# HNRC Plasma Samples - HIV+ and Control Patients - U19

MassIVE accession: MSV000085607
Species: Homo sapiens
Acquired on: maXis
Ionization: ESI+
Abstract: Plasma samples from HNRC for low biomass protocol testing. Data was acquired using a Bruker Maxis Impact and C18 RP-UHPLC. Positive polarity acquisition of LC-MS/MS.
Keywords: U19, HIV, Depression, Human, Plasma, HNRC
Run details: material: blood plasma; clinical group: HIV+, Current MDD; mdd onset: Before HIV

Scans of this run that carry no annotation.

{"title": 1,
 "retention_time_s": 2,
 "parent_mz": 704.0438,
 "peak_list": [[602.019, 123], [622.030, 69], [644.012, 999], [645.012, 152]]}

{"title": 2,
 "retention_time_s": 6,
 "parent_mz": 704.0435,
 "peak_list": [[602.029, 138], [622.032, 70], [637.975, 45], [644.011, 999], [645.018, 124]]}

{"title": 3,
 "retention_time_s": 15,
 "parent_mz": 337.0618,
 "peak_list": [[103.983, 30], [104.110, 28], [132.003, 473], [133.005, 28], [134.017, 32], [138.054, 113], [146.019, 355], [160.035, 92], [162.050, 26], [164.030, 69], [174.013, 24], [175.046, 189], [177.065, 29], [178.009, 235], [182.043, 58], [189.062, 61], [190.009, 38], [191.078, 38], [203.077, 325], [204.025, 608], [204.080, 35], [205.029, 44], [217.057, 80], [221.019, 139], [221.051, 87], [221.087, 57], [233.051, 180], [235.067, 56], [247.064, 69], [261.045, 88], [277.037, 24], [279.057, 696], [280.060, 64], [281.061, 24], [293.073, 38], [337.062, 999]]}

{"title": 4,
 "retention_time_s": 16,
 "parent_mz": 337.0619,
 "peak_list": [[103.984, 33], [120.006, 29], [124.037, 28], [132.004, 473], [136.076, 40], [138.053, 119], [145.982, 31], [146.019, 422], [159.023, 31], [160.035, 110], [164.028, 31], [169.037, 49], [174.018, 32], [175.045, 180], [176.050, 32], [178.009, 282], [182.041, 53], [189.062, 66], [190.005, 53], [203.045, 43], [203.077, 321], [204.025, 695], [205.028, 48], [217.056, 116], [221.020, 102], [221.050, 99], [221.087, 57], [231.057, 34], [233.051, 202], [235.066, 102], [247.064, 80], [261.044, 156], [279.057, 718], [280.061, 63], [289.058, 26], [337.062, 999]]}

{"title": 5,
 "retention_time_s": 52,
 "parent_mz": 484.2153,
 "peak_list": [[112.089, 51], [113.072, 34], [120.081, 999], [121.085, 123], [127.049, 104], [131.082, 33], [147.078, 46], [157.064, 38], [158.091, 55], [162.094, 38], [172.080, 39], [173.051, 43], [175.072, 44], [175.117, 86], [189.102, 39], [207.116, 43], [217.096, 83], [235.106, 134], [238.083, 44], [263.108, 43], [272.133, 136], [273.126, 33], [289.164, 169], [369.148, 35], [386.180, 74], [403.209, 43], [474.242, 83]]}

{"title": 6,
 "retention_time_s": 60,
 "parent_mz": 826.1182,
 "peak_list": [[188.070, 348], [189.074, 41], [205.098, 142], [622.030, 999], [623.032, 140]]}

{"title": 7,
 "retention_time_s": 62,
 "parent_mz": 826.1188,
 "peak_list": [[188.071, 332], [189.074, 40], [205.098, 142], [622.030, 999], [623.033, 130]]}

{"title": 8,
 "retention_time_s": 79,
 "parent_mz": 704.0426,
 "peak_list": [[602.032, 85], [622.020, 55], [644.011, 999], [645.012, 137], [685.968, 44]]}

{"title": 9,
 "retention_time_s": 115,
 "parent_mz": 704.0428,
 "peak_list": [[476.261, 41], [602.014, 151], [644.009, 999], [645.012, 99]]}

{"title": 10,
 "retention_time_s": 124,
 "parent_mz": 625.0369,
 "peak_list": [[393.970, 31], [477.990, 48], [540.007, 131], [558.017, 40], [622.029, 999], [623.032, 192]]}

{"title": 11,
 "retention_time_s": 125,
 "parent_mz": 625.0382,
 "peak_list": [[475.994, 32], [477.991, 45], [540.006, 127], [558.017, 39], [622.029, 999], [623.031, 192]]}

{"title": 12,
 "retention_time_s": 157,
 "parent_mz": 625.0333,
 "peak_list": [[477.989, 48], [540.006, 128], [558.016, 40], [622.029, 999], [623.031, 199]]}

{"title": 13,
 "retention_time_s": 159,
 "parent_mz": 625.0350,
 "peak_list": [[477.989, 45], [540.006, 121], [558.017, 42], [622.028, 999], [623.031, 191]]}

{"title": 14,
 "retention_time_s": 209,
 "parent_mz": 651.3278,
 "peak_list": [[110.071, 129], [122.070, 31], [166.061, 100], [167.093, 189], [175.119, 142], [178.061, 36], [193.108, 39], [195.088, 242], [204.077, 35], [211.119, 127], [221.103, 48], [222.087, 174], [223.155, 45], [233.128, 33], [239.114, 999], [240.117, 162], [251.151, 93], [261.125, 39], [279.146, 31], [288.204, 140], [290.160, 31], [304.174, 32], [334.187, 44], [350.181, 104], [352.198, 464], [353.201, 79], [417.247, 94], [418.248, 36], [423.234, 150], [424.237, 38], [463.182, 35], [651.326, 178]]}

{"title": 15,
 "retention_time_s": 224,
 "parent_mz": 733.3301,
 "peak_list": [[102.056, 87], [120.081, 171], [130.049, 95], [145.061, 80], [159.077, 63], [175.071, 250], [175.119, 202], [185.056, 360], [187.072, 292], [203.066, 112], [242.077, 489], [243.082, 70], [244.092, 91], [260.087, 120], [274.103, 109], [284.089, 65], [320.125, 94], [341.111, 79], [359.121, 122], [361.133, 125], [388.232, 81], [389.131, 210], [428.145, 63], [445.252, 591], [446.152, 98], [446.255, 126], [543.169, 103], [561.179, 98], [574.295, 395], [575.302, 119], [644.007, 84], [645.331, 999], [646.336, 287], [690.235, 88], [708.251, 91], [733.321, 90]]}

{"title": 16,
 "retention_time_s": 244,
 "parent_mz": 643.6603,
 "peak_list": [[86.097, 127], [102.055, 32], [110.072, 178], [120.082, 36], [167.093, 42], [173.093, 86], [173.129, 999], [174.133, 85], [175.120, 93], [195.086, 40], [201.089, 100], [201.125, 342], [202.128, 32], [215.141, 30], [223.156, 38], [224.115, 41], [252.110, 119], [272.163, 83], [305.164, 41], [322.189, 118], [337.202, 62], [365.197, 73], [401.203, 32], [451.234, 56], [537.281, 37], [565.276, 31], [580.279, 84]]}

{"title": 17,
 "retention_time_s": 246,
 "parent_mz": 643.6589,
 "peak_list": [[86.097, 114], [102.056, 45], [110.072, 236], [120.082, 43], [158.093, 31], [167.094, 60], [173.093, 108], [173.129, 999], [174.133, 90], [175.120, 105], [190.060, 51], [195.089, 65], [201.088, 90], [201.125, 384], [202.128, 38], [223.157, 51], [224.116, 37], [252.111, 115], [258.050, 85], [272.161, 83], [273.061, 52], [301.057, 40], [322.189, 113], [337.198, 49], [342.082, 94], [365.195, 75], [383.115, 219], [384.119, 50], [451.232, 52], [467.148, 412], [468.149, 112], [537.283, 40], [565.276, 33], [580.273, 75]]}

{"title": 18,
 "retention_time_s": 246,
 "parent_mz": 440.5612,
 "peak_list": [[84.083, 106], [103.055, 53], [109.045, 999], [110.072, 101], [120.082, 742], [121.086, 67], [129.101, 200], [130.086, 63], [130.106, 44], [132.083, 45], [143.085, 34], [147.111, 63], [153.104, 37], [173.133, 36], [178.136, 39], [183.075, 48], [189.088, 72], [207.118, 45], [208.074, 56], [209.091, 60], [217.098, 54], [223.159, 44], [226.123, 40], [231.150, 52], [236.069, 96], [244.135, 36], [251.152, 45], [288.204, 59], [294.188, 71], [318.147, 54], [320.167, 43], [343.196, 71], [344.112, 39], [361.130, 251]]}

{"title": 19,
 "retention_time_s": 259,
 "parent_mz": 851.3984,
 "peak_list": [[70.066, 79], [86.097, 108], [104.052, 157], [175.121, 131], [187.144, 377], [188.147, 67], [197.128, 101], [212.102, 177], [213.087, 86], [215.139, 763], [216.144, 98], [269.125, 95], [343.146, 118], [344.183, 999], [345.188, 103], [385.138, 102], [429.273, 110], [454.154, 89], [456.229, 59], [457.267, 357], [458.272, 93], [471.186, 641], [472.176, 132], [524.284, 85], [585.263, 571], [585.768, 356], [586.266, 168], [665.249, 69], [682.284, 159], [683.276, 96], [684.286, 60], [737.327, 59], [785.400, 137], [786.399, 65], [813.316, 205], [814.315, 83]]}

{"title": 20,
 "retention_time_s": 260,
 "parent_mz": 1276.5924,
 "peak_list": [[175.119, 97], [187.143, 207], [215.138, 277], [269.121, 49], [344.183, 999], [345.187, 150], [346.187, 41], [429.273, 86], [439.270, 38], [453.174, 44], [454.162, 40], [457.265, 257], [458.266, 43], [471.182, 410], [472.181, 163], [638.329, 61], [785.400, 38], [813.329, 55], [926.410, 83], [927.411, 69], [957.445, 89], [958.446, 58], [1039.479, 65], [1040.452, 41], [1047.964, 227], [1048.457, 407], [1048.964, 251], [1049.462, 139], [1049.970, 44], [1104.516, 41], [1104.995, 43], [1169.525, 464], [1170.522, 346], [1171.521, 128], [1172.521, 42], [1276.593, 319]]}

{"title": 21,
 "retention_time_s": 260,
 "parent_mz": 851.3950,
 "peak_list": [[86.097, 182], [104.053, 171], [175.118, 139], [184.108, 95], [185.092, 92], [187.145, 501], [212.103, 377], [213.091, 126], [215.140, 645], [216.140, 76], [243.134, 102], [270.106, 82], [326.170, 79], [343.141, 117], [344.181, 999], [345.186, 225], [385.138, 103], [429.271, 130], [457.268, 310], [458.275, 102], [471.183, 616], [472.175, 220], [524.286, 97], [525.292, 187], [585.266, 635], [585.764, 351], [586.271, 193], [586.761, 76], [635.794, 97], [642.305, 76], [682.271, 214], [683.274, 148], [785.401, 145], [796.306, 78], [813.325, 175], [814.309, 149]]}

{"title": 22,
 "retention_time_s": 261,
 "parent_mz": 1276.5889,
 "peak_list": [[175.114, 114], [187.145, 167], [215.139, 458], [216.142, 100], [243.131, 73], [274.184, 87], [344.183, 999], [345.188, 221], [429.270, 132], [430.274, 52], [439.251, 55], [457.269, 245], [458.272, 133], [471.184, 319], [472.176, 181], [555.332, 65], [927.437, 142], [957.423, 83], [958.433, 68], [1047.957, 142], [1048.460, 441], [1048.960, 279], [1049.449, 150], [1049.974, 84], [1050.459, 58], [1105.525, 95], [1151.505, 76], [1169.515, 388], [1170.537, 376], [1171.521, 162], [1172.555, 75], [1267.590, 66], [1276.594, 448]]}

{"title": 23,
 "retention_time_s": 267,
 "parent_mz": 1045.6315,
 "peak_list": [[169.133, 24], [197.129, 46], [227.178, 18], [263.108, 20], [294.178, 11], [310.213, 52], [311.216, 23], [324.229, 28], [330.167, 10], [350.138, 11], [381.215, 54], [382.214, 17], [395.300, 11], [423.294, 40], [439.254, 97], [440.256, 13], [492.249, 15], [508.276, 14], [510.261, 29], [511.264, 16], [526.290, 31], [536.381, 13], [552.349, 15], [623.339, 47], [624.347, 11], [637.426, 10], [639.370, 12], [665.421, 31], [666.429, 10], [752.456, 15], [798.352, 13], [801.454, 10], [819.463, 123], [820.463, 44], [881.507, 13], [1045.628, 999]]}

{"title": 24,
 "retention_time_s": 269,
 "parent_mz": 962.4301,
 "peak_list": [[173.091, 116], [189.086, 419], [201.088, 270], [217.082, 999], [218.087, 102], [256.094, 102], [270.108, 114], [288.120, 605], [294.149, 348], [316.115, 486], [385.138, 105], [417.161, 251], [450.236, 132], [457.216, 147], [474.183, 110], [514.178, 253], [514.233, 609], [515.237, 158], [516.227, 99], [532.187, 287], [585.214, 187], [603.225, 277], [642.295, 290], [654.239, 105], [672.251, 251], [690.261, 248], [714.287, 107], [773.331, 287], [774.343, 116], [785.335, 291], [803.341, 199], [916.434, 182], [920.399, 270], [921.400, 167], [943.436, 195], [962.431, 506]]}

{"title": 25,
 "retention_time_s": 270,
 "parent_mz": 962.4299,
 "peak_list": [[189.087, 368], [201.087, 168], [217.082, 999], [288.120, 853], [294.145, 328], [316.113, 362], [369.180, 124], [387.158, 145], [417.160, 267], [450.239, 219], [456.174, 124], [457.214, 212], [474.185, 128], [498.224, 116], [514.178, 182], [514.233, 584], [515.236, 124], [516.244, 129], [532.189, 327], [585.216, 206], [603.225, 288], [642.289, 217], [643.298, 145], [654.245, 157], [672.242, 234], [690.250, 268], [714.296, 158], [773.338, 271], [785.328, 189], [803.347, 286], [916.423, 218], [920.402, 298], [921.394, 148], [943.440, 162], [952.919, 129], [962.428, 434]]}

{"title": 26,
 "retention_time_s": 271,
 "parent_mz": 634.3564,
 "peak_list": [[70.065, 77], [86.097, 79], [136.074, 30], [157.099, 101], [185.092, 50], [275.152, 50], [279.135, 999], [280.136, 170], [366.166, 102], [367.170, 37], [404.200, 38], [605.339, 53]]}

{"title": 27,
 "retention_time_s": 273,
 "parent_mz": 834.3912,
 "peak_list": [[110.073, 75], [175.119, 267], [304.109, 75], [340.130, 107], [401.285, 100], [427.158, 138], [512.320, 133], [631.230, 72], [760.349, 79], [766.353, 130], [772.837, 76], [775.364, 116], [775.864, 83], [782.357, 107], [782.865, 78], [790.370, 132], [790.865, 183], [791.366, 96], [794.370, 74], [794.858, 104], [803.365, 207], [803.874, 209], [804.365, 124], [806.925, 84], [812.379, 366], [812.876, 360], [813.387, 248], [814.376, 95], [815.411, 281], [815.916, 306], [816.385, 95], [816.429, 91], [825.385, 151], [825.877, 124], [826.354, 87], [834.390, 999]]}

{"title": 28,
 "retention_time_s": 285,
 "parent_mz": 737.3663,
 "peak_list": [[86.097, 999], [87.100, 114], [104.053, 416], [132.100, 173], [197.128, 139], [215.139, 315], [225.100, 139], [225.120, 132], [233.095, 245], [243.137, 150], [245.187, 550], [246.188, 129], [261.090, 642], [322.114, 161], [340.126, 383], [374.172, 119], [409.148, 114], [419.686, 109], [420.184, 153], [427.158, 502], [428.159, 102], [429.192, 127], [471.239, 141], [485.237, 371], [485.737, 214], [522.231, 315], [540.241, 350], [550.753, 223], [551.252, 134], [615.276, 155], [623.280, 207], [641.293, 271], [642.288, 102], [644.007, 138], [706.313, 124], [724.323, 197]]}

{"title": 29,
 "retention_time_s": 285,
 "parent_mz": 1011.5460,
 "peak_list": [[86.097, 183], [101.070, 124], [129.102, 497], [159.114, 895], [186.086, 125], [187.109, 749], [188.110, 111], [219.134, 185], [230.150, 184], [255.170, 159], [299.172, 578], [300.190, 273], [339.239, 641], [340.243, 110], [347.229, 383], [359.120, 108], [412.260, 127], [446.154, 127], [452.321, 120], [467.262, 175], [468.261, 135], [485.270, 220], [557.365, 999], [558.366, 253], [598.354, 219], [628.403, 301], [629.406, 127], [757.446, 137], [844.938, 147], [845.440, 132], [886.505, 111], [901.486, 123], [987.536, 258], [988.542, 146], [1008.514, 117], [1011.550, 179]]}

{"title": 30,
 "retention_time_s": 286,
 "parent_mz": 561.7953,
 "peak_list": [[86.096, 80], [120.081, 999], [121.084, 86], [142.123, 119], [149.059, 60], [155.084, 43], [166.086, 849], [167.085, 95], [173.090, 49], [184.108, 90], [187.144, 260], [191.119, 78], [200.141, 49], [201.090, 60], [212.103, 588], [213.103, 77], [215.139, 111], [219.110, 80], [228.134, 93], [229.126, 56], [237.125, 116], [249.122, 72], [255.212, 61], [280.169, 55], [297.194, 100], [314.159, 53], [323.133, 51], [325.187, 473], [326.188, 110], [348.160, 52], [351.203, 88], [368.232, 75], [396.225, 174], [426.239, 82], [525.268, 170], [526.278, 60]]}
